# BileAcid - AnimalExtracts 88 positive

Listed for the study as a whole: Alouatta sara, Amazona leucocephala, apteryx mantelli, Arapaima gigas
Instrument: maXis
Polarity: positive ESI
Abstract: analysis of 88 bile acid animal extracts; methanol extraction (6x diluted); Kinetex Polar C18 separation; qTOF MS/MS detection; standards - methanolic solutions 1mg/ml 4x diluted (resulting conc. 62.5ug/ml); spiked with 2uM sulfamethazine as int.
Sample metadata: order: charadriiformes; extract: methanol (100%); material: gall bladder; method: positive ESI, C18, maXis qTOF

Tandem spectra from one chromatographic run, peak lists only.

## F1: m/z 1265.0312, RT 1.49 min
644.0083|100
645.0183|19
646.0118|11
1014.2010|7
602.6995|5

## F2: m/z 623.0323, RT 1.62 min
623.0309|100
540.0047|93
477.9880|35
558.0154|34
393.9695|21
455.9861|19
475.9933|19
415.9709|14
331.9536|11
541.0083|11
413.9760|10
351.9587|8
289.9420|6
457.9828|6
478.9891|4
329.9578|4
353.9532|4

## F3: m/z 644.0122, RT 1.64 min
644.0101|100
602.0203|34
603.0262|7
501.0011|7
456.8205|6

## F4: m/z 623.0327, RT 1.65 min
623.0314|100
540.0064|95
477.9895|34
558.0167|31
475.9942|22
393.9699|20
455.9868|19
413.9768|12
415.9715|12
541.0085|12
331.9525|9
351.9599|9
457.9833|6
289.9434|5
269.9368|5
478.9882|4
287.9458|4

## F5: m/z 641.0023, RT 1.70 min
602.0209|100
603.0311|14
540.0121|14
249.0470|10

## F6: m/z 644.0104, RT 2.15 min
644.0129|100
602.0309|21
518.0032|9
582.0135|8
603.0295|8
455.9840|8
319.9839|7
622.0236|6
444.8333|5
540.9949|5
288.9381|5

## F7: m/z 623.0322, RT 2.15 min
623.0326|100
540.0064|88
477.9889|34
558.0169|30
393.9717|19
475.9930|18
455.9886|16
413.9766|14
415.9728|12
541.0103|11
331.9553|9
351.9607|7
289.9443|6
457.9820|6
559.0214|4
329.9597|4
478.9879|4
395.9654|4
287.9494|4
353.9551|4
373.9629|4

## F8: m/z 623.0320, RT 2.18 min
540.0065|100
623.0330|97
477.9898|33
558.0165|32
393.9707|20
475.9941|20
455.9875|19
413.9778|14
415.9695|12
541.0092|11
331.9536|10
351.9599|8
289.9428|5
457.9833|5
287.9483|5
269.9372|4

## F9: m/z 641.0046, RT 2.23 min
602.0190|100
641.0077|34
582.0218|33
540.0183|27
603.0406|24
526.2362|17
622.0370|17
265.9618|17

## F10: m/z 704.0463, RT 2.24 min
644.0103|100
602.0224|24
645.0033|10
342.2491|5
686.9955|5
645.0494|4

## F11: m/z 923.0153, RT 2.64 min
301.0729|100
923.0145|21
302.0757|16
303.0721|6

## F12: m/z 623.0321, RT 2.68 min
623.0316|100
540.0064|95
477.9897|37
558.0165|30
393.9708|21
475.9943|20
455.9867|18
415.9734|13
413.9768|11
331.9550|11
541.0103|11
351.9591|6
289.9434|5
457.9861|4
395.9665|4
329.9596|4

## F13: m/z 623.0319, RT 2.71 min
623.0324|100
540.0063|93
477.9899|40
558.0182|33
475.9933|23
393.9711|20
455.9880|20
413.9777|14
541.0090|12
331.9549|11
415.9738|10
351.9591|6
457.9822|6
353.9552|5
559.0213|5
289.9443|4
329.9591|4
373.9643|4
290.9298|4
269.9353|4
395.9684|4

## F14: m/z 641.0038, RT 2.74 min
602.0263|100
603.0387|20
302.1721|10
260.1579|9
440.2478|9
461.1370|8
582.9779|8
459.2683|7

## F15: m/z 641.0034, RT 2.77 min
602.0287|100
603.0341|28
539.9967|22
622.0203|16
261.1560|15
459.2681|13
294.1834|12
339.1108|11
185.1334|11
226.1223|11
471.0995|11

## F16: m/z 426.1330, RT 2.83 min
256.0982|100
255.1115|85
283.1077|76
241.0969|25
240.0907|21
284.0941|20
268.0814|19
257.1039|16
164.0677|13
227.0850|12
227.1206|12
266.0784|11
184.0736|9
242.0970|7
267.0855|7
410.2017|6
138.0535|6
238.0848|6
197.1307|6
139.1203|5
134.0448|5
285.1035|5

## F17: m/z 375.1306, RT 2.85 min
243.0870|100
172.0856|24
244.0888|16
216.0810|15
357.1152|14
285.1034|13
375.1304|9
200.0816|7
339.1222|6
297.0947|5
217.0763|5
245.0904|5
123.9419|5
221.0974|5
228.1081|4
257.1018|4
269.1570|4
295.0819|4

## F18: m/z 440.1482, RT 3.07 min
255.1129|100
283.1078|95
284.1108|18
268.0820|17
256.1177|15
240.0876|11
266.0825|11
238.0852|8
227.1127|8
408.1254|7
241.0954|7
267.0834|7
228.1225|7
187.1044|6
233.0880|6
152.0873|6
210.0910|5
400.0970|4
152.0439|4
231.1658|4
149.0601|4

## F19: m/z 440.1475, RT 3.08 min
283.1073|100
255.1132|95
256.1141|35
268.0822|28
266.0797|20
227.1146|16
284.1123|16
240.0929|15
241.0925|13
269.0835|6
228.1220|5
317.6927|5
173.0900|5
288.0810|5
249.1167|5
148.0422|5
174.1037|5
187.0811|5
258.1245|5
373.1155|5
127.0843|4
102.0907|4

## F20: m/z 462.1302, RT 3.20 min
148.0026|100
305.0900|57
283.1083|38
255.1170|16
323.1026|10
256.1154|8
195.1545|7
412.0891|7
306.0864|7
430.1103|7
241.1073|7
248.1551|6
386.1025|6
440.1080|6
118.0596|6
137.0484|6
203.0796|6
226.1669|6
325.1300|5

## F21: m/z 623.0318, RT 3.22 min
540.0060|100
623.0323|95
477.9894|38
558.0173|33
393.9697|23
475.9933|23
455.9867|19
541.0098|14
415.9732|13
413.9770|13
331.9537|12
351.9602|8
457.9855|7
289.9442|6
353.9573|5
287.9467|5
290.9296|5
559.0235|4
478.9887|4
291.9403|4
395.9654|4

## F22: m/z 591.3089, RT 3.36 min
591.3129|100
466.2981|36
467.3026|9
126.0258|8
233.1429|6
309.1452|6
208.0631|6
181.1047|5
216.1187|5
300.1736|5
235.1490|5
279.1053|4
257.1859|4
261.1735|4

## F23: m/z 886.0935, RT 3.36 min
265.0693|100
644.0119|41
645.0092|11
266.0750|10
283.0807|5

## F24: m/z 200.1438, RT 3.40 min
200.1428|100
170.0966|65
171.1030|44
172.1113|11
157.0890|11
143.0742|9
158.9691|4
175.0623|3
144.0757|3
168.0794|3
158.0924|3
133.9631|3

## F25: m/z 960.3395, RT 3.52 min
960.3411|100
958.3410|8
273.1217|6
622.0156|5
452.0956|4
564.1567|4
848.2893|4
774.2349|3
321.1377|3
822.2638|3
565.1516|3
377.0836|3
293.1148|3
942.3633|3
951.7281|3
388.0834|3
438.1008|3
662.1923|3
547.1735|3
318.1139|3
138.0533|3
775.8221|2

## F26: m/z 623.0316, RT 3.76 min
623.0315|100
540.0056|91
477.9894|34
558.0163|31
393.9706|19
475.9930|19
455.9877|17
413.9773|12
415.9723|11
541.0090|9
331.9542|8
351.9618|8
289.9427|5
457.9835|4
559.0212|4

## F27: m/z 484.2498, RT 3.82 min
148.0042|100
463.2681|18
208.0631|14
126.0228|12
159.1182|11
200.1498|11
484.2525|10
338.2566|10
337.2628|10
199.1492|9
147.1121|8
119.0840|7
211.1505|7
464.2700|7
201.1622|7
185.1311|6
210.1429|6
213.1677|6
209.0648|5
173.1404|5
363.1796|5
189.1648|5

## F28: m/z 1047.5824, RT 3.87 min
532.2932|100
460.2509|93
514.2830|79
478.2620|64
496.2725|62
335.2366|30
533.2972|26
461.2551|26
515.2865|23
479.2656|20
497.2755|19
534.2935|10
462.2549|9
336.2396|8
516.2843|8
1045.5697|8
498.2744|7
480.2641|6
353.2491|5

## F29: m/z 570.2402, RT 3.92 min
570.2415|100
184.0754|25
491.3357|24
516.1881|23
552.2191|17
532.1821|13
534.2227|11
492.3417|10
474.3319|8
264.0904|8
358.2604|8
183.1170|8
291.0982|8
173.1339|8
147.9996|7
187.1138|7
518.2798|6
228.1309|6
464.2752|6
127.0889|6
489.3238|6
486.2501|6

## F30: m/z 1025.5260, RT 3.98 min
462.2656|100
460.2506|89
478.2610|61
480.2770|39
496.2730|34
498.2874|32
464.2814|32
461.2545|25
494.2572|23
476.2455|22
463.2702|21
335.2368|19
514.2828|18
516.2990|16
337.2512|15
208.0634|14
479.2659|13
481.2800|11
499.2938|9
532.2960|8
465.2835|7
495.2581|7
